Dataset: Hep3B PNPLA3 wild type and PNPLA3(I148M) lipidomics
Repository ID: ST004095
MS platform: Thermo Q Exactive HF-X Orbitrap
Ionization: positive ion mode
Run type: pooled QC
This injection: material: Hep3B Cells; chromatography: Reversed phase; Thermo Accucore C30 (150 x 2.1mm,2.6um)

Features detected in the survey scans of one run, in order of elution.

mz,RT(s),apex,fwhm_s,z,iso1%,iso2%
918.6916,1163,5.8e5,5,-,-,-
950.7789,1164,3.9e6,8,1,54,-
890.6699,1164,2.0e6,4,-,-,-
937.7800,1164,1.9e6,5,1,88,-
1747.4734,1164,1.4e6,7,1,109,-
595.4716,1164,1.2e6,4,-,-,-
561.4871,1164,1.2e6,11,1,56,-
895.6537,1164,1.1e6,4,-,-,-
507.4404,1164,1.1e6,8,-,-,-
801.6362,1164,8.0e5,7,-,-,-
688.5201,1164,7.7e5,186,-,-,-
218.2112,1164,7.7e5,25,-,-,-
509.4559,1164,7.7e5,6,-,-,-
827.7111,1164,7.2e5,11,-,-,-
290.2687,1164,7.1e5,133,-,-,-
339.2891,1164,6.8e5,8,-,-,-
819.7723,1164,6.8e5,7,-,-,-
481.4245,1164,6.7e5,5,-,-,-
223.6847,1164,6.5e5,5,-,-,-
1442.0055,1164,6.1e5,7,-,-,-
571.4706,1164,5.8e5,5,-,-,-
873.6934,1165,6.6e6,5,1,54,-
1459.0363,1165,2.8e6,12,1,99,46
1773.4835,1165,2.6e6,5,1,54,32
889.6671,1165,2.2e6,4,-,-,-
523.4718,1165,2.0e6,8,1,45,-
1771.4753,1165,1.5e6,4,1,99,-
912.7685,1165,1.4e6,4,-,-,-
1683.4421,1165,1.2e6,6,1,58,-
1696.4478,1165,1.2e6,4,-,-,-
1721.4602,1165,1.1e6,6,1,166,84
1709.4539,1165,7.2e5,6,1,158,-
806.7678,1165,7.2e5,10,-,-,-
686.6567,1165,7.0e5,7,-,-,-
600.5060,1165,6.5e5,7,-,-,-
962.8134,1166,2.3e6,7,1,56,-
1797.4902,1166,1.9e6,5,1,113,81
921.6646,1166,1.9e6,4,-,-,-
1823.5077,1166,1.7e6,6,1,140,88
928.9925,1166,1.5e6,7,-,-,-
778.7647,1166,1.4e6,4,-,-,-
912.6553,1166,1.3e6,8,-,-,-
230.1883,1166,1.1e6,6,-,-,-
730.6595,1166,1.1e6,187,-,-,-
904.7458,1166,1.0e6,6,-,-,-
913.6432,1166,9.7e5,5,-,-,-
930.0089,1166,8.4e5,5,-,-,-
986.8860,1166,8.0e5,13,-,-,-
512.3002,1166,7.4e5,25,-,-,-
230.4392,1166,7.3e5,4,-,-,-
230.1947,1166,7.2e5,4,-,-,-
313.1430,1166,7.0e5,60,-,-,-
832.6917,1166,6.6e5,4,-,-,-
624.5049,1166,5.8e5,6,-,-,-
976.7938,1166,5.7e6,6,1,78,-
936.7935,1166,1.8e6,11,-,-,-
649.5193,1166,1.7e6,5,1,39,-
621.4872,1166,1.5e6,7,1,59,-
1803.4473,1166,1.4e6,4,-,-,-
921.8598,1166,1.3e6,4,-,-,-
961.7965,1166,1.1e6,9,-,-,-
863.7511,1166,8.6e5,14,-,-,-
1828.4582,1166,7.9e5,4,-,-,-
1753.4339,1166,6.9e5,5,-,-,-
645.6293,1166,6.0e5,13,-,-,-
804.7802,1166,5.9e5,5,-,-,-
285.2420,1167,5.7e5,41,-,-,-
834.7452,1168,6.6e6,14,-,-,-
888.7639,1168,1.7e6,11,-,-,-
797.7420,1168,1.4e6,4,-,-,-
788.6145,1168,7.1e5,10,-,-,-
854.6706,1168,6.5e5,6,-,-,-
988.8306,1168,6.2e5,6,-,-,-
1022.8158,1169,3.7e6,5,1,68,34
967.7136,1169,2.3e6,6,1,86,42
1002.8100,1169,1.3e6,6,1,97,-
1486.0561,1169,5.9e5,10,-,-,-
951.7403,1170,7.0e6,6,1,67,26
1565.4125,1170,2.1e6,5,1,131,67
704.6299,1170,1.3e6,224,-,-,-
887.7083,1170,1.1e6,5,1,88,-
1548.3872,1170,9.9e5,4,1,147,58
913.7258,1170,9.6e5,8,-,-,-
682.6159,1170,7.3e5,4,-,-,-
857.7429,1171,3.0e6,4,-,-,-
1395.0069,1171,2.3e6,9,1,81,43
969.8350,1171,1.7e6,13,-,-,-
889.7684,1171,1.4e6,9,1,56,-
931.9161,1171,1.2e6,5,1,49,-
516.5136,1171,1.1e6,5,-,-,-
853.6672,1171,1.0e6,11,-,-,-
747.6625,1171,8.6e5,27,-,-,-
876.8004,1171,7.0e5,4,-,-,-
527.4342,1171,6.8e5,7,-,-,-
992.8248,1171,6.8e5,4,-,-,-
914.7782,1171,6.7e5,4,-,-,-
1421.0203,1172,6.6e6,11,1,84,43
970.7857,1172,4.7e6,6,1,73,-
837.6932,1172,3.1e6,10,1,55,19
968.9155,1172,2.9e6,4,1,60,-
